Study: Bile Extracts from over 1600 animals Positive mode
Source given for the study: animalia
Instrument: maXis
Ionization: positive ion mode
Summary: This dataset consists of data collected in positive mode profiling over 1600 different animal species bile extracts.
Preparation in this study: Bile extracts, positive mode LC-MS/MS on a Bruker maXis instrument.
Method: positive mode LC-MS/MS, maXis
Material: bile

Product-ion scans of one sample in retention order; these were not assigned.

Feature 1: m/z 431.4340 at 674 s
mz <- c(178.146, 179.156, 193.172, 206.179, 217.131, 221.203, 222.195, 333.334, 350.260, 416.361, 429.314, 431.434)
y <- c(3, 3, 14, 3, 2, 11, 2, 3, 2, 3, 3, 100)

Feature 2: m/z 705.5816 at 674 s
mz <- c(109.102, 184.074, 306.202, 319.218, 321.245, 357.272, 419.309, 421.314, 422.322, 423.328, 702.558, 702.598, 703.566, 705.579)
y <- c(5, 100, 5, 7, 11, 8, 7, 16, 6, 6, 12, 14, 20, 58)

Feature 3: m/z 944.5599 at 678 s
mz <- c(146.984, 147.991, 603.531, 625.515, 626.523, 749.505, 750.509, 751.536, 808.443, 808.489, 808.585, 809.585, 810.579, 941.742)
y <- c(51, 8, 12, 36, 18, 44, 32, 10, 11, 11, 100, 50, 15, 12)

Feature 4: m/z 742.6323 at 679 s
mz <- c(135.119, 184.076, 331.264, 338.270, 432.337, 434.355, 435.345, 458.341, 603.531, 677.529, 739.598, 739.651, 740.552, 740.625)
y <- c(5, 17, 5, 5, 5, 100, 28, 6, 5, 7, 7, 5, 7, 9)

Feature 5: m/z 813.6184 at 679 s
mz <- c(146.984, 184.074, 185.075, 604.535, 605.525, 626.519, 627.520, 750.511, 751.508, 809.575, 810.589, 813.610)
y <- c(26, 100, 5, 6, 3, 13, 7, 7, 5, 6, 6, 3)

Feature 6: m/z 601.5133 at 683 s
mz <- c(234.102, 235.131, 279.221, 305.237, 317.243, 317.302, 331.260, 332.269, 345.221, 345.278, 345.322, 583.546, 599.455, 601.522)
y <- c(4, 5, 4, 4, 12, 5, 100, 24, 9, 20, 6, 4, 7, 20)

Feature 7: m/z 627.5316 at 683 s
mz <- c(135.114, 243.221, 264.265, 305.250, 331.260, 332.257, 340.363, 345.221, 345.280, 346.276, 347.294, 625.542, 625.595, 627.537)
y <- c(8, 5, 11, 8, 27, 11, 5, 11, 100, 23, 5, 5, 5, 22)

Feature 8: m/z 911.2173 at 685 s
mz <- c(167.057, 225.044, 239.095, 299.058, 300.061, 355.066, 356.071, 357.071, 359.035, 361.028, 429.090, 430.089, 431.089, 911.220)
y <- c(15, 14, 22, 17, 9, 18, 13, 18, 12, 9, 13, 13, 12, 100)

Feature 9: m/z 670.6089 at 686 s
mz <- c(670.608)
y <- c(100)

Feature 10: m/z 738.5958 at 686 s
mz <- c(338.272, 367.213, 367.244, 434.367, 670.608, 671.609, 672.617, 674.603, 735.579, 736.593)
y <- c(5, 3, 4, 4, 100, 39, 8, 7, 8, 10)

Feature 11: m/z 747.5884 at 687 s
mz <- c(184.075, 369.337, 377.241, 379.247, 435.340, 442.365, 463.357, 465.324, 676.610, 677.613, 744.617, 745.585, 745.653, 747.590)
y <- c(8, 4, 2, 9, 4, 2, 6, 2, 3, 2, 3, 10, 5, 100)

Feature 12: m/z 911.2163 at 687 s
mz <- c(167.061, 225.042, 239.096, 240.098, 299.055, 301.059, 355.067, 356.073, 357.064, 359.026, 360.033, 429.078, 431.086, 911.218)
y <- c(17, 10, 25, 8, 18, 10, 12, 11, 11, 21, 9, 9, 11, 100)

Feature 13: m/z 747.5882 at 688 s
mz <- c(184.068, 369.357, 377.236, 379.183, 379.250, 380.247, 381.249, 463.352, 468.352, 676.626, 744.606, 745.573, 745.672, 747.587)
y <- c(11, 5, 3, 3, 13, 5, 3, 7, 4, 7, 6, 13, 7, 100)

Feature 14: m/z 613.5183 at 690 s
mz <- c(224.153, 264.267, 305.253, 329.242, 330.249, 331.202, 331.257, 332.265, 333.264, 610.536, 610.612, 611.502, 611.549, 613.517)
y <- c(6, 19, 8, 85, 32, 12, 100, 28, 14, 8, 10, 7, 11, 35)

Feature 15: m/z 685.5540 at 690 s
mz <- c(109.105, 394.320, 403.316, 404.324, 405.218, 405.312, 406.321, 666.607, 682.490, 682.530, 682.598, 683.527, 683.584, 685.550)
y <- c(2, 3, 5, 2, 2, 39, 13, 2, 2, 3, 4, 4, 3, 100)

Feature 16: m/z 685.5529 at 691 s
mz <- c(95.094, 394.307, 403.289, 403.313, 404.296, 405.309, 406.306, 407.325, 446.345, 682.480, 682.574, 683.489, 683.543, 685.552)
y <- c(2, 4, 6, 6, 4, 36, 11, 2, 2, 2, 7, 2, 5, 100)

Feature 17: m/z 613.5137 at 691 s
mz <- c(173.138, 175.150, 179.190, 264.275, 283.266, 305.243, 329.176, 329.243, 330.245, 331.261, 332.263, 333.270, 610.644, 611.603)
y <- c(8, 7, 8, 20, 10, 12, 7, 69, 37, 100, 23, 37, 7, 12)

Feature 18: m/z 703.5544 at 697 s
mz <- c(184.072, 317.208, 335.191, 335.213, 336.190, 336.224, 337.239, 419.316, 420.330, 421.298, 700.608, 701.572, 701.619, 703.564)
y <- c(100, 18, 76, 98, 17, 35, 41, 16, 15, 18, 21, 30, 32, 89)

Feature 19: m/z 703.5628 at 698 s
mz <- c(184.076, 319.234, 321.241, 335.181, 335.220, 336.215, 337.205, 337.238, 419.311, 421.298, 423.320, 700.588, 701.546, 703.572)
y <- c(94, 14, 14, 63, 100, 12, 29, 32, 16, 28, 17, 18, 24, 76)

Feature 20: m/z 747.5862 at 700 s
mz <- c(184.074, 376.225, 379.245, 380.227, 380.258, 381.257, 463.351, 603.531, 676.634, 679.579, 680.558, 744.623, 745.592, 747.585)
y <- c(19, 20, 60, 11, 14, 13, 21, 9, 15, 10, 9, 18, 62, 100)

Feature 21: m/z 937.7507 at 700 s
mz <- c(146.988, 184.078, 226.955, 257.222, 655.487, 657.487, 659.439, 907.758, 933.726, 934.638, 934.725, 935.680, 935.744, 937.743)
y <- c(8, 5, 13, 5, 12, 7, 6, 6, 6, 6, 6, 5, 6, 100)

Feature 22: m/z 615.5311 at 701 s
mz <- c(109.102, 127.055, 135.120, 229.205, 249.135, 251.187, 264.263, 305.243, 329.245, 331.227, 331.258, 333.242, 613.497, 615.526)
y <- c(8, 5, 5, 5, 8, 7, 13, 12, 18, 7, 31, 5, 7, 100)

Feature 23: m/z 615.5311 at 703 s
mz <- c(95.084, 171.091, 197.183, 305.239, 329.228, 331.259, 332.252, 333.244, 333.283, 334.275, 367.334, 369.360, 613.484, 615.533)
y <- c(4, 4, 5, 5, 7, 34, 14, 6, 16, 6, 4, 4, 10, 100)

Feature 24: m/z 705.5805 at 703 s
mz <- c(184.071, 185.075, 321.238, 333.190, 334.211, 335.217, 336.212, 337.226, 339.220, 369.353, 423.321, 424.320, 703.560, 705.574)
y <- c(63, 8, 14, 9, 7, 72, 20, 26, 13, 8, 55, 12, 49, 100)

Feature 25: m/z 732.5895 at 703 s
mz <- c(364.132, 364.245, 365.242, 366.238, 367.233, 369.357, 447.359, 448.372, 451.356, 729.539, 729.582, 730.494, 730.622, 732.593)
y <- c(5, 100, 20, 8, 6, 6, 8, 7, 7, 5, 6, 5, 14, 73)

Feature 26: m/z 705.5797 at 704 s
mz <- c(184.075, 317.204, 319.223, 335.155, 335.217, 336.201, 337.234, 339.212, 419.310, 423.323, 424.318, 702.542, 703.556, 705.570)
y <- c(93, 7, 8, 13, 66, 11, 40, 10, 8, 68, 12, 10, 43, 100)

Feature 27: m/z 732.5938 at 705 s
mz <- c(161.129, 184.067, 363.222, 364.132, 364.242, 365.245, 367.249, 419.315, 447.357, 448.378, 729.609, 730.577, 730.610, 732.588)
y <- c(7, 8, 12, 7, 100, 24, 18, 8, 11, 8, 17, 16, 13, 63)

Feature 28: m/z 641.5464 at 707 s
mz <- c(219.179, 283.265, 284.261, 305.241, 331.260, 332.277, 355.256, 358.318, 359.287, 360.245, 360.292, 375.136, 638.554, 641.556)
y <- c(4, 5, 5, 13, 17, 4, 7, 4, 100, 5, 21, 4, 4, 37)

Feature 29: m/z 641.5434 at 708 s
mz <- c(283.265, 305.238, 306.245, 329.239, 331.265, 355.237, 355.265, 359.197, 359.289, 360.295, 361.288, 638.547, 639.517, 641.550)
y <- c(18, 14, 5, 6, 23, 5, 7, 6, 100, 29, 8, 5, 4, 24)

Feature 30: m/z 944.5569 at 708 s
mz <- c(146.984, 226.950, 603.537, 625.512, 626.523, 627.513, 749.502, 750.464, 750.514, 808.584, 809.527, 809.591, 810.573, 941.742)
y <- c(42, 12, 16, 38, 15, 10, 38, 14, 30, 100, 17, 45, 11, 11)
